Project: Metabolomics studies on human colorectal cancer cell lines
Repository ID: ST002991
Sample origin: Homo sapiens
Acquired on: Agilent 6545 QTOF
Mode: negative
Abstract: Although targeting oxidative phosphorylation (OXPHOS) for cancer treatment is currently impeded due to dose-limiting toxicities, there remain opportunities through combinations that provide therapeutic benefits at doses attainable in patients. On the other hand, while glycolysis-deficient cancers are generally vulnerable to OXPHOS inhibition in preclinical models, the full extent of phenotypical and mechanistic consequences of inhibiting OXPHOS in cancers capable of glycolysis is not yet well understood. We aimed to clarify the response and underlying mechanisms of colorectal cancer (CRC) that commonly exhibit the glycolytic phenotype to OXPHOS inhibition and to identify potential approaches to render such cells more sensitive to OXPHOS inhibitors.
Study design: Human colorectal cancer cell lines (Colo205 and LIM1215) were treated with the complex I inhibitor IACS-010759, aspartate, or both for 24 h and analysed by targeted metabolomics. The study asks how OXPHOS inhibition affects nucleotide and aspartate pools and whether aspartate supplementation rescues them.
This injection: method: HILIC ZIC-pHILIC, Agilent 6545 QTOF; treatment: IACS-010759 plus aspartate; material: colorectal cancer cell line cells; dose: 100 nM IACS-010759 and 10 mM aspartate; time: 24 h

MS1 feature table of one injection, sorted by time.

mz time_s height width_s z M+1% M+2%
331.001 549 2.5e3 32 - - -
312.173 549 2.2e3 6 - - -
258.940 550 3.0e3 52 - - -
544.992 550 2.5e3 14 - - -
312.170 551 2.4e3 6 - - -
352.098 551 9.0e3 15 - - -
418.099 551 3.7e3 6 - - -
245.004 551 3.1e3 197 - - -
233.039 551 2.8e3 187 - - -
323.103 552 3.4e3 10 - - -
560.899 553 8.0e3 18 - - -
347.103 553 2.7e3 212 - - -
195.005 553 2.2e3 21 - - -
438.240 554 7.2e3 7 - - -
323.100 555 4.8e3 35 - - -
373.082 555 2.6e3 39 - - -
138.000 555 2.4e3 8 - - -
531.282 556 2.1e3 36 - - -
545.294 556 2.0e3 10 - - -
456.235 557 4.6e3 40 - - -
309.112 557 2.4e3 35 - - -
385.072 557 2.2e3 30 - - -
226.089 558 4.6e3 28 - - -
544.321 558 2.9e3 26 - - -
516.263 559 2.3e3 44 - - -
100.934 559 2.1e3 32 - - -
278.041 559 2.4e3 34 - - -
86.012 560 9.2e3 361 - - -
444.203 560 4.9e3 20 - - -
444.227 560 3.2e3 13 - - -
243.103 560 2.6e3 37 - - -
262.086 560 2.5e3 5 - - -
489.163 560 2.5e3 22 - - -
297.172 560 2.3e3 9 - - -
79.958 560 2.0e3 12 - - -
88.052 561 1.0e4 32 - - -
103.999 561 1.0e4 51 - - -
344.054 561 2.8e3 19 - - -
183.012 561 2.0e3 31 - - -
244.100 561 8.1e3 30 - - -
321.101 561 6.1e3 36 - - -
544.294 561 5.5e3 37 1 40 -
549.175 561 5.2e3 23 1 32 -
244.118 561 4.9e3 31 - - -
399.058 561 3.6e3 34 - - -
303.080 561 2.7e3 37 - - -
467.180 561 2.3e3 24 - - -
446.227 561 2.3e3 12 - - -
392.068 562 9.3e3 43 - - -
240.085 562 8.9e3 37 1 18 -
240.103 562 5.0e3 36 - - -
66.020 562 3.2e3 64 - - -
467.184 562 2.3e3 9 - - -
571.187 563 6.3e3 41 - - -
558.310 563 3.1e3 37 - - -
256.059 563 2.7e3 27 - - -
226.107 563 2.5e3 24 - - -
373.104 563 2.0e3 28 - - -
530.278 563 5.5e3 34 - - -
459.196 564 5.6e3 23 - - -
262.067 564 4.2e3 31 - - -
393.070 564 2.3e3 48 - - -
548.177 565 3.0e3 23 - - -
380.999 565 2.0e3 26 - - -
211.097 566 9.2e3 28 - - -
211.115 566 4.6e3 30 - - -
282.122 566 3.5e3 31 - - -
456.259 566 2.9e3 12 - - -
99.045 566 2.5e3 39 - - -
324.079 566 3.2e3 30 - - -
530.304 566 3.0e3 23 - - -
572.189 566 2.7e3 34 - - -
439.243 566 2.5e3 20 - - -
138.019 566 2.4e3 26 - - -
581.959 567 2.7e3 66 - - -
399.081 567 2.0e3 28 - - -
346.013 568 2.0e3 38 - - -
220.126 568 4.5e3 33 - - -
331.001 568 2.7e3 15 - - -
262.086 568 2.1e3 17 - - -
144.030 568 2.0e3 22 - - -
104.011 569 5.3e3 51 - - -
438.240 570 8.8e3 5 - - -
304.065 570 2.6e3 39 - - -
422.036 570 2.5e3 38 - - -
392.092 571 5.3e3 44 1 24 -
603.985 571 3.3e3 9 - - -
560.900 572 7.7e3 7 - - -
111.000 572 3.0e3 32 - - -
329.114 572 2.0e3 149 - - -
471.967 572 2.7e3 21 - - -
172.974 572 2.4e3 10 - - -
312.172 573 2.7e3 78 - - -
98.956 573 2.0e3 129 - - -
164.034 574 3.3e3 26 - - -
353.101 574 2.9e3 107 - - -
389.077 574 2.3e3 110 - - -
250.979 574 2.2e3 17 - - -
394.998 575 4.3e3 16 - - -
164.019 576 5.4e3 7 - - -
530.304 576 2.3e3 8 - - -
571.212 576 2.8e3 4 - - -
416.111 577 3.6e3 6 - - -
352.098 580 9.1e3 18 - - -
283.284 580 2.3e3 97 - - -
302.085 580 2.1e3 11 - - -
250.976 582 2.4e3 20 - - -
302.064 583 3.5e3 20 - - -
84.963 583 3.3e3 23 - - -
84.952 584 6.2e3 24 - - -
247.454 584 3.2e3 8 - - -
283.081 584 2.2e3 26 - - -
82.966 584 1.0e4 20 - - -
294.982 584 4.8e3 235 - - -
436.111 585 2.7e3 8 - - -
134.047 586 2.5e3 18 - - -
297.172 589 2.1e3 28 - - -
544.992 590 3.1e3 8 - - -
391.093 590 2.1e3 139 - - -
434.099 591 3.7e3 82 - - -
164.035 591 2.8e3 60 - - -
560.899 593 8.4e3 15 - - -
373.083 593 2.6e3 28 - - -
130.065 595 4.7e3 29 - - -
298.913 595 2.5e3 128 - - -
130.051 597 9.1e3 27 - - -
247.457 599 3.2e3 3 - - -
326.031 599 2.9e3 89 - - -
281.003 599 3.6e3 32 - - -
216.088 599 3.6e3 34 - - -
320.895 599 2.3e3 84 - - -
238.146 601 2.1e3 20 - - -
436.110 601 3.2e3 11 - - -
146.060 601 2.5e3 9 - - -
258.940 604 3.3e3 56 - - -
295.002 604 2.4e3 61 - - -
247.453 605 3.0e3 4 - - -
326.035 605 2.2e3 5 - - -
538.958 605 2.0e3 39 - - -
191.093 605 2.0e3 17 - - -
594.990 607 2.5e3 14 - - -
352.098 607 1.0e4 16 - - -
180.034 607 3.0e3 66 - - -
139.999 607 2.2e3 128 - - -
120.053 608 4.9e3 13 - - -
96.980 608 2.0e3 6 - - -
381.004 609 2.3e3 37 - - -
438.965 609 2.1e3 101 - - -
293.196 609 2.3e3 37 - - -
182.054 610 5.2e3 28 - - -
416.111 610 3.5e3 30 - - -
191.076 610 3.0e3 26 - - -
394.998 611 4.4e3 69 - - -
182.070 611 2.6e3 18 - - -
227.111 612 3.1e3 40 - - -
227.092 613 6.3e3 24 - - -
331.001 613 2.9e3 52 - - -
339.222 613 2.2e3 11 - - -
135.045 614 2.9e3 29 - - -
220.936 614 2.3e3 64 - - -
196.028 616 5.0e3 23 - - -
196.045 616 2.8e3 22 - - -
297.173 616 2.2e3 38 - - -
247.454 618 3.3e3 7 - - -
336.898 618 3.0e3 91 - - -
172.061 620 5.4e3 24 - - -
344.041 620 2.7e3 62 - - -
189.033 620 2.7e3 16 - - -
172.077 620 2.3e3 23 - - -
182.070 620 2.1e3 3 - - -
197.958 620 2.0e3 37 - - -
435.107 621 1.0e4 5 - - -
560.900 621 8.8e3 9 - - -
175.061 621 2.0e3 24 - - -
173.109 622 5.8e3 35 - - -
352.098 622 9.4e3 16 - - -
828.990 622 3.1e3 691 - - -
79.958 622 2.5e3 43 - - -
250.976 622 2.4e3 64 - - -
204.913 625 2.5e3 106 - - -
189.033 626 2.2e3 10 - - -
603.988 628 2.8e3 6 - - -
339.221 629 2.1e3 7 - - -
280.903 630 2.3e3 128 - - -
411.089 631 2.6e3 51 - - -
253.018 631 2.3e3 11 - - -
471.967 632 2.2e3 5 - - -
120.053 633 5.1e3 6 - - -
444.996 633 3.9e3 10 - - -
416.112 633 3.2e3 7 - - -
436.110 633 2.5e3 4 - - -
111.019 634 3.0e3 24 - - -
352.098 635 9.1e3 4 - - -
603.987 635 2.4e3 5 - - -
544.992 636 2.5e3 19 - - -
146.061 637 2.3e3 5 - - -
84.009 640 2.1e3 65 - - -
60.019 640 2.0e3 85 - - -
339.221 641 2.1e3 24 - - -
444.995 643 3.8e3 5 - - -
